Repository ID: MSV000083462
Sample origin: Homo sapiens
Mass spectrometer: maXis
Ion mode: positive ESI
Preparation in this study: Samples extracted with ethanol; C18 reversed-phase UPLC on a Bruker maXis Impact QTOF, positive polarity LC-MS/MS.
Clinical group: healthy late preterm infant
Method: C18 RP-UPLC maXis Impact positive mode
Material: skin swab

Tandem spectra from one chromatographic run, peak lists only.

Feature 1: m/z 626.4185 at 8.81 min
478.9957 4
541.0165 9
559.0257 5
623.0402 100
624.0410 26
626.4136 13

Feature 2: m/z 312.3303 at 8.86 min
88.0776 16
105.0121 5
105.0353 27
149.0621 97
150.0648 7
312.3317 100

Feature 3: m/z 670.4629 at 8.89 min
215.0213 3
325.2026 3
337.1082 4
365.1352 3
667.4196 5
667.4918 2
668.4445 4
670.4617 100

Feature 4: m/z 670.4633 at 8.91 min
115.0753 4
169.0156 4
197.0069 5
325.1987 5
365.1402 11
366.1458 5
667.4208 8
668.4259 9
670.4617 100

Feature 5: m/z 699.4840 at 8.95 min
175.1335 2
233.1754 1
313.2027 1
331.2123 1
337.1102 3
447.3020 1
448.2996 1
505.3429 2
621.4230 1
679.4709 1
697.4506 1
699.4832 100

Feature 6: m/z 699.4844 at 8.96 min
117.0927 2
175.1382 1
233.1713 1
337.1057 1
389.2528 1
447.3056 2
448.2989 1
459.3238 1
505.3432 1
563.3802 1
679.4595 1
697.4388 1
697.4803 1
699.4835 100

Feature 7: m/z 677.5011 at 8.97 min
108.0880 4
117.0926 7
175.1345 8
337.1069 46
338.1130 10
365.1400 100
366.1429 17

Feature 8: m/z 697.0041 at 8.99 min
115.0812 46
117.0919 50
157.1038 37
175.1373 46
389.2542 48
447.2955 100
448.3023 44
505.3426 65
563.3836 43
621.4300 52
679.4709 52
693.4607 61
694.4558 50
695.4623 32

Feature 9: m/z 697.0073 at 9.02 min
117.0921 47
157.1049 39
175.1378 32
337.1073 29
384.3286 100
389.2560 83
401.3578 36
447.3001 57
505.3394 40
665.6047 40
679.4728 61
693.4628 63
694.4662 42
695.4622 27

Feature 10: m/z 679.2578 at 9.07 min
117.0922 4
337.1074 47
338.1115 13
365.1408 100
366.1428 24
381.3868 9
645.6335 9
677.4465 5

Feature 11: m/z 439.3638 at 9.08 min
133.1027 5
135.1197 6
137.1346 6
145.0999 5
149.1346 7
191.1805 5
233.1564 5
287.2391 6
405.3616 4
439.3599 100

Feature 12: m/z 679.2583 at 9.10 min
337.1067 49
338.1110 9
364.3595 4
365.1396 100
366.1429 23
381.3874 21
645.6363 18
677.4517 5

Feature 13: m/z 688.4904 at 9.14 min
115.0758 13
117.0933 9
156.0971 6
175.1336 7
311.1926 6
387.2326 10
389.2580 8
447.3026 7
505.3423 8
619.4109 9
621.4163 6
684.9595 100
685.4657 86
685.9662 21

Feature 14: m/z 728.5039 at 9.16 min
117.0906 2
175.1341 1
331.2142 1
447.2986 2
505.3418 1
563.3839 2
621.4235 2
679.4673 1
724.9764 2
725.5013 10
725.8369 14
726.1703 8
726.5071 6
728.5057 100

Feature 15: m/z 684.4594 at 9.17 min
115.0788 4
337.1086 8
338.1150 6
365.1411 4
366.1378 9
367.1482 8
381.3871 16
382.3908 6
621.4158 4
645.6379 15
646.6415 9
680.9530 6
681.4318 6
684.4584 100

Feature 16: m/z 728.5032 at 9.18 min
117.0935 2
389.2527 2
447.2969 2
448.3030 1
505.3321 1
563.3748 1
621.4240 1
724.9719 2
725.5002 9
725.8354 10
726.1700 7
726.5059 4
726.8350 1
728.5040 100

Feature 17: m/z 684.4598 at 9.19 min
338.1070 5
339.1133 7
364.3591 7
365.1379 10
366.1436 11
367.1529 9
381.3854 24
382.3961 4
645.6343 18
646.6332 10
661.4532 5
663.6619 4
681.4511 8
684.4594 100

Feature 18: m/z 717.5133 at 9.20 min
115.0771 33
117.0920 100
157.1047 34
175.1345 64
313.2030 37
331.2131 38
371.2463 31
389.2549 87
447.2989 95
448.3021 33
505.3394 100
563.3814 60
621.4232 66
679.4675 43

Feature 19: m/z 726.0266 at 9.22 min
115.0752 23
117.0917 15
157.1056 15
157.1234 16
175.1317 20
331.2122 18
337.1091 100
389.2569 28
447.2949 28
505.3400 31
563.3802 27
621.4243 32
679.4689 22
724.4752 16

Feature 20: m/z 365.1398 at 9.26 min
243.1013 10
365.1404 100

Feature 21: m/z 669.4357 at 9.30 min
325.2039 6
365.1368 9
646.4208 9
646.9338 6
667.4129 27
669.4351 100

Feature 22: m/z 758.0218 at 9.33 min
157.1236 2
447.3109 1
505.3408 2
563.3844 2
621.4220 2
755.4608 3
756.4598 2
758.0272 100

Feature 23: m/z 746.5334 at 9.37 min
115.0758 30
117.0917 84
157.1067 29
175.1342 57
233.1770 33
331.2132 32
389.2548 89
447.2965 100
448.3024 26
505.3368 81
563.3807 57
621.4215 52
679.4661 48
737.5101 34

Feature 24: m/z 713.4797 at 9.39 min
108.0869 13
115.0748 10
117.0937 11
157.1045 8
175.1360 12
233.1750 9
337.1042 10
389.2570 11
409.2723 7
505.3398 12
525.3554 8
563.3776 8
711.4354 14
713.4785 100

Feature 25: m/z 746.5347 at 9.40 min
115.0766 39
117.0922 62
175.1350 57
186.1263 28
233.1774 27
331.2130 35
389.2542 93
447.2962 100
505.3393 86
563.3814 83
621.4236 52
622.4277 25
679.4664 54
737.5046 44

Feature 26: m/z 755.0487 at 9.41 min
117.0920 99
157.1073 66
175.1343 50
186.1241 43
331.2149 45
389.2528 86
447.2985 100
505.3452 29
506.3427 43
563.3817 56
564.3910 30
621.4184 84
679.4551 41
737.5162 46

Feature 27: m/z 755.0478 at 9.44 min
115.0771 41
117.0905 57
157.1217 65
331.2118 49
337.1088 36
389.2526 100
447.2983 83
503.3241 37
505.3380 72
563.3775 77
621.4229 71
679.4573 66
737.5057 41
751.5272 45

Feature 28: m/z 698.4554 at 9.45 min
87.0475 4
117.0910 4
337.1144 4
384.3311 7
401.3645 4
675.4538 5
675.9568 8
698.4579 100

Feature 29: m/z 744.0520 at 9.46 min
115.0758 65
117.0920 51
157.1246 24
175.1331 54
387.2372 43
389.2539 48
445.2813 32
447.2956 70
505.3354 63
563.3837 60
621.4236 50
679.4658 36
737.5140 40
742.4957 100

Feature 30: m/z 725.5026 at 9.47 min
115.0759 10
117.0903 8
157.1247 9
186.1263 8
233.1153 7
233.1759 7
337.1067 8
680.4835 7
722.4901 7
725.5024 100
